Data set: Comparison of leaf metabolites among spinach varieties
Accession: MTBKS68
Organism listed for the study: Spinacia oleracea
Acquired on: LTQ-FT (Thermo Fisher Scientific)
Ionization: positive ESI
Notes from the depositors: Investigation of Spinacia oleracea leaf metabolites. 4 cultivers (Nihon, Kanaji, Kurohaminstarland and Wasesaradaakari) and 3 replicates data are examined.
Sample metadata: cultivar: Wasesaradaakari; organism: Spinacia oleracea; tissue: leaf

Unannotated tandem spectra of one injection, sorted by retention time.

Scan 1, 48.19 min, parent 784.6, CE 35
{"ms2": [[267.0, 319], [502.5, 999], [503.4, 326], [504.5, 613], [505.4, 539], [520.3, 405], [521.4, 618], [522.5, 520], [601.4, 280], [658.7, 385]]}

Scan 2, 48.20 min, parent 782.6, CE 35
{"ms2": [[500.4, 389], [502.4, 459], [504.4, 133], [518.0, 218], [520.0, 999], [521.0, 234], [522.6, 187], [588.4, 269], [599.8, 372], [643.4, 181]]}

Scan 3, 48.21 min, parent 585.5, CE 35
{"ms2": [[335.2, 98], [461.4, 102], [475.3, 208], [487.3, 88], [493.5, 500], [511.3, 252], [515.4, 126], [529.4, 87], [549.5, 81], [567.4, 999]]}

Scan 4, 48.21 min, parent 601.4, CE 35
{"ms2": [[209.3, 62], [221.2, 242], [301.2, 56], [375.3, 93], [385.3, 53], [393.3, 104], [491.3, 274], [509.3, 454], [565.4, 113], [583.4, 999]]}

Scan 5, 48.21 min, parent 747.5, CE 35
{"ms2": [[461.3, 65], [577.4, 153], [578.4, 90], [583.6, 73], [585.5, 999], [651.5, 78], [669.4, 113], [693.4, 173], [711.4, 325], [729.3, 554]]}

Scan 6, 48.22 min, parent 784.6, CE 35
{"ms2": [[444.2, 177], [500.4, 199], [501.8, 210], [502.5, 999], [503.8, 647], [504.6, 228], [520.8, 325], [590.3, 164], [601.5, 227], [644.8, 194]]}

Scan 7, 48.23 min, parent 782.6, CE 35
{"ms2": [[484.5, 114], [500.4, 501], [501.9, 235], [502.7, 624], [504.4, 554], [506.1, 999], [520.0, 554], [521.8, 726], [589.4, 833], [599.3, 495]]}

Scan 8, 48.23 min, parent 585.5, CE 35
{"ms2": [[461.3, 95], [475.4, 244], [487.4, 85], [489.4, 70], [493.4, 438], [501.2, 67], [511.4, 262], [515.3, 106], [549.3, 66], [567.5, 999]]}

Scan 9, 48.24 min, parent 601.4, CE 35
{"ms2": [[209.2, 71], [221.3, 240], [287.3, 51], [375.2, 66], [393.3, 80], [421.3, 68], [491.3, 239], [509.4, 368], [565.4, 147], [583.4, 999]]}

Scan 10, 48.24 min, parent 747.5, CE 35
{"ms2": [[567.5, 55], [577.4, 133], [578.5, 111], [585.4, 999], [627.4, 63], [669.0, 52], [693.4, 166], [711.4, 291], [728.8, 64], [729.4, 297]]}

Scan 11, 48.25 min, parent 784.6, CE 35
{"ms2": [[500.4, 453], [502.4, 999], [503.3, 934], [504.4, 792], [521.2, 550], [522.4, 561], [525.5, 272], [599.6, 465], [601.7, 267], [644.8, 542]]}

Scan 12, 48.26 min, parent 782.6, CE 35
{"ms2": [[267.3, 79], [311.1, 108], [337.4, 32], [500.3, 670], [502.3, 999], [504.2, 110], [520.2, 401], [522.4, 43], [588.5, 145], [599.5, 180]]}

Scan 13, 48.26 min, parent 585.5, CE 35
{"ms2": [[335.4, 87], [337.4, 77], [461.4, 84], [473.4, 72], [475.4, 221], [487.3, 82], [493.5, 499], [511.5, 244], [515.5, 89], [567.4, 999]]}

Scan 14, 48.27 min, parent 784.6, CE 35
{"ms2": [[501.2, 463], [502.3, 867], [503.4, 991], [504.4, 409], [505.3, 342], [520.3, 290], [521.4, 999], [522.3, 713], [523.5, 324], [674.8, 375]]}

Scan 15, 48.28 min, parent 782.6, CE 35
{"ms2": [[340.2, 67], [443.2, 232], [500.4, 62], [502.3, 999], [504.3, 286], [506.7, 163], [520.2, 883], [522.4, 416], [599.6, 101], [641.6, 135]]}

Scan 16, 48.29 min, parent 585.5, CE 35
{"ms2": [[337.3, 84], [355.4, 68], [461.2, 93], [475.4, 267], [487.4, 75], [489.3, 91], [493.4, 559], [511.4, 248], [549.5, 85], [567.4, 999]]}

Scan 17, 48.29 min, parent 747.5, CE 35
{"ms2": [[577.4, 94], [578.4, 144], [583.4, 61], [585.5, 999], [627.4, 61], [669.4, 90], [675.5, 56], [693.5, 155], [711.4, 330], [729.3, 394]]}

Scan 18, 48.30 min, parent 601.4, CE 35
{"ms2": [[221.2, 230], [287.4, 80], [301.2, 70], [377.2, 64], [393.4, 129], [421.4, 87], [491.4, 241], [509.2, 499], [565.4, 158], [583.4, 999]]}

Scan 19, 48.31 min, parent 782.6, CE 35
{"ms2": [[282.3, 122], [336.2, 59], [338.6, 55], [500.1, 383], [502.4, 999], [520.2, 626], [521.1, 85], [588.8, 58], [599.6, 576], [620.4, 45]]}

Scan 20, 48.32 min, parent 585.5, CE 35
{"ms2": [[335.4, 67], [395.3, 73], [475.4, 216], [487.4, 62], [493.4, 438], [501.4, 71], [511.3, 188], [529.4, 97], [549.4, 69], [567.5, 999]]}

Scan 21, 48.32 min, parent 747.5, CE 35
{"ms2": [[577.3, 152], [578.3, 108], [583.4, 58], [585.5, 999], [606.5, 57], [669.4, 62], [675.4, 125], [693.4, 154], [711.3, 151], [729.3, 445]]}

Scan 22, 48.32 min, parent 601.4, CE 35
{"ms2": [[221.2, 257], [287.3, 68], [301.2, 77], [375.4, 52], [377.3, 50], [393.3, 107], [491.4, 237], [509.4, 509], [565.4, 126], [583.3, 999]]}

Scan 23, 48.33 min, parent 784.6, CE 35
{"ms2": [[289.3, 320], [500.4, 347], [502.4, 720], [503.2, 573], [504.7, 999], [505.4, 405], [520.4, 416], [522.3, 458], [589.3, 306], [643.4, 419]]}

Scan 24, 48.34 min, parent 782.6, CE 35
{"ms2": [[263.2, 60], [445.8, 97], [500.5, 309], [502.3, 999], [518.3, 118], [520.2, 761], [587.1, 98], [599.4, 149]]}

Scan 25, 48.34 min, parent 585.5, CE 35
{"ms2": [[335.4, 73], [461.4, 69], [475.4, 248], [487.3, 104], [493.4, 475], [501.4, 64], [511.5, 174], [529.3, 87], [549.4, 75], [567.4, 999]]}

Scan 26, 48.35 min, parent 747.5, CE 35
{"ms2": [[567.5, 69], [577.4, 98], [578.4, 98], [585.5, 999], [627.4, 53], [651.4, 56], [675.5, 71], [693.4, 149], [711.5, 184], [729.2, 308]]}

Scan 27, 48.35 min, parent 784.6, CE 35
{"ms2": [[500.6, 347], [502.1, 783], [503.3, 555], [504.5, 430], [519.3, 193], [522.4, 449], [525.3, 335], [643.3, 350], [645.0, 999], [693.6, 209]]}

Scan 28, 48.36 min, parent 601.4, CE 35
{"ms2": [[209.2, 57], [221.2, 265], [287.4, 62], [301.2, 84], [393.2, 117], [425.3, 57], [491.4, 257], [509.3, 548], [565.4, 94], [583.4, 999]]}

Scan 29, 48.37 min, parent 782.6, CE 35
{"ms2": [[333.5, 187], [502.3, 999], [504.4, 128], [520.4, 720], [522.5, 583], [589.7, 204], [599.4, 209]]}

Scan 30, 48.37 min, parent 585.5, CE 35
{"ms2": [[337.4, 66], [369.5, 57], [395.2, 59], [461.3, 74], [475.4, 198], [487.4, 68], [493.4, 356], [501.3, 59], [511.4, 157], [567.5, 999]]}

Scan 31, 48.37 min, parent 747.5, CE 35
{"ms2": [[469.3, 57], [567.2, 84], [577.4, 197], [578.5, 147], [585.4, 999], [669.4, 65], [675.4, 97], [693.2, 189], [711.4, 214], [729.3, 475]]}

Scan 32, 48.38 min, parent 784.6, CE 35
{"ms2": [[501.2, 387], [502.4, 999], [503.7, 454], [504.5, 365], [505.6, 157], [518.7, 391], [520.2, 311], [523.5, 184], [528.2, 106], [643.4, 367]]}

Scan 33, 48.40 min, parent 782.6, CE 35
{"ms2": [[297.5, 83], [310.9, 75], [331.8, 169], [356.5, 136], [502.4, 999], [504.7, 104], [520.6, 304], [522.5, 391], [587.4, 47], [599.5, 277]]}

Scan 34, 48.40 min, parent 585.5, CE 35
{"ms2": [[307.1, 81], [335.3, 82], [461.3, 79], [475.5, 279], [493.4, 530], [501.5, 98], [511.4, 272], [515.5, 75], [529.4, 77], [567.5, 999]]}

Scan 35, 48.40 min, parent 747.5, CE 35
{"ms2": [[405.3, 48], [479.2, 61], [577.4, 106], [578.5, 155], [585.5, 999], [669.2, 66], [675.4, 88], [693.4, 133], [711.3, 250], [729.3, 324]]}

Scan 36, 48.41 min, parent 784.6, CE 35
{"ms2": [[500.4, 341], [501.2, 567], [502.3, 999], [504.5, 681], [519.1, 349], [520.2, 553], [521.3, 505], [523.4, 393], [601.5, 293], [644.2, 319]]}

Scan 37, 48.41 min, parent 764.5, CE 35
{"ms2": [[333.3, 51], [335.2, 122], [475.4, 32], [503.2, 32], [567.5, 168], [585.5, 999], [595.4, 39], [623.4, 80], [729.3, 80], [747.0, 53]]}

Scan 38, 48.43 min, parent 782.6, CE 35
{"ms2": [[337.5, 132], [500.3, 517], [502.3, 591], [504.2, 999], [518.0, 275], [520.6, 455], [522.5, 252], [587.4, 234], [599.4, 445], [733.6, 186]]}

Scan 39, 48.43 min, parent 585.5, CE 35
{"ms2": [[335.4, 76], [461.2, 75], [473.4, 94], [475.3, 235], [487.4, 89], [493.4, 550], [501.4, 71], [511.4, 248], [529.4, 98], [567.4, 999]]}

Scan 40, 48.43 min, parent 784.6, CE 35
{"ms2": [[469.5, 570], [475.4, 344], [502.4, 929], [503.6, 919], [504.8, 999], [518.6, 957], [521.3, 394], [522.3, 887], [601.3, 306], [766.4, 447]]}

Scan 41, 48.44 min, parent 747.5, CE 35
{"ms2": [[363.2, 63], [405.2, 128], [577.6, 197], [578.5, 162], [585.4, 999], [669.4, 118], [675.4, 66], [693.3, 220], [711.4, 109], [729.2, 402]]}

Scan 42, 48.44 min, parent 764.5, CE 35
{"ms2": [[307.2, 57], [333.3, 30], [335.3, 96], [405.3, 38], [493.3, 58], [567.4, 149], [585.5, 999], [595.2, 35], [623.4, 80], [729.2, 95]]}

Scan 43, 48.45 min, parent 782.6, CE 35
{"ms2": [[443.4, 168], [488.8, 154], [502.4, 999], [504.3, 450], [520.4, 350], [586.5, 94], [588.4, 166]]}

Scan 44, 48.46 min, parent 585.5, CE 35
{"ms2": [[337.3, 78], [461.3, 75], [475.3, 194], [487.4, 81], [493.3, 505], [501.3, 67], [511.3, 222], [515.4, 77], [529.5, 77], [567.5, 999]]}

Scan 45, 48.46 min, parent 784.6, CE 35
{"ms2": [[500.2, 261], [501.5, 265], [502.4, 410], [503.5, 538], [504.7, 999], [520.3, 206], [521.5, 418], [522.4, 248], [643.1, 367], [643.8, 236]]}

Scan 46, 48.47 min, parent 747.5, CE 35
{"ms2": [[577.4, 187], [578.5, 251], [583.4, 78], [585.5, 999], [606.2, 69], [669.4, 124], [693.5, 113], [711.5, 167], [728.9, 99], [729.6, 331]]}

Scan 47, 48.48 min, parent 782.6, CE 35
{"ms2": [[441.2, 806], [504.5, 999]]}

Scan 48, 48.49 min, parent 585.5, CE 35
{"ms2": [[309.3, 74], [461.4, 57], [475.3, 218], [487.4, 70], [489.3, 57], [493.4, 480], [511.5, 202], [515.3, 80], [549.5, 95], [567.4, 999]]}

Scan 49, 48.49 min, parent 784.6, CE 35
{"ms2": [[239.4, 334], [359.3, 202], [364.8, 221], [502.4, 999], [504.4, 366], [505.5, 360], [519.0, 499], [520.5, 311], [521.5, 496], [643.7, 556]]}

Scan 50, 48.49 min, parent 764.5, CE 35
{"ms2": [[307.4, 38], [335.3, 51], [487.5, 23], [493.4, 69], [549.9, 31], [567.4, 221], [585.3, 999], [595.3, 66], [623.4, 109], [729.3, 127]]}

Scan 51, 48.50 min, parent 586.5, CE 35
{"ms2": [[475.4, 75], [476.4, 138], [488.3, 69], [493.3, 133], [494.4, 553], [502.4, 70], [512.4, 172], [530.4, 90], [567.6, 236], [568.5, 999]]}

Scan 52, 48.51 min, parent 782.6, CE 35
{"ms2": [[372.6, 112], [409.5, 103], [500.3, 229], [502.3, 999], [504.4, 104], [517.9, 72], [520.5, 218], [522.2, 558], [598.7, 155], [599.9, 145]]}

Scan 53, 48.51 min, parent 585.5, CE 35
{"ms2": [[395.3, 62], [461.3, 90], [473.4, 75], [475.4, 296], [487.4, 88], [493.5, 511], [511.4, 248], [515.4, 71], [549.3, 75], [567.4, 999]]}

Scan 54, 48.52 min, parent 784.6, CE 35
{"ms2": [[500.5, 397], [502.3, 734], [503.3, 751], [504.4, 999], [505.3, 270], [520.2, 398], [522.4, 473], [525.3, 384], [642.8, 310], [643.6, 330]]}

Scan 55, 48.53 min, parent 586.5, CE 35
{"ms2": [[396.4, 59], [462.4, 66], [476.2, 221], [493.4, 130], [494.4, 397], [512.4, 220], [516.3, 56], [530.4, 76], [567.5, 169], [568.4, 999]]}

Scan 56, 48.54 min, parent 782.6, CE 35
{"ms2": [[320.2, 67], [500.5, 140], [502.5, 999], [503.7, 137], [504.6, 75], [518.0, 162], [520.4, 197], [522.6, 54], [599.4, 631], [613.1, 44]]}

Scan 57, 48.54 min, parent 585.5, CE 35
{"ms2": [[391.4, 80], [461.3, 60], [475.4, 238], [487.4, 101], [493.4, 536], [511.4, 212], [515.4, 66], [529.5, 83], [549.3, 83], [567.5, 999]]}

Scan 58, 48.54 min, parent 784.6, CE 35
{"ms2": [[469.3, 182], [502.4, 999], [503.4, 546], [504.4, 714], [505.6, 199], [519.3, 178], [521.5, 493], [522.3, 290], [642.9, 194], [643.7, 358]]}

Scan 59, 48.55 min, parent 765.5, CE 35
{"ms2": [[488.3, 169], [504.4, 71], [567.7, 90], [568.5, 70], [585.7, 525], [586.4, 999], [596.2, 122], [624.3, 344], [625.7, 92], [665.7, 86]]}

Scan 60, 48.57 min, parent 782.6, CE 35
{"ms2": [[319.2, 132], [500.8, 764], [502.4, 999], [504.1, 700], [520.3, 362], [522.3, 535], [599.6, 535]]}
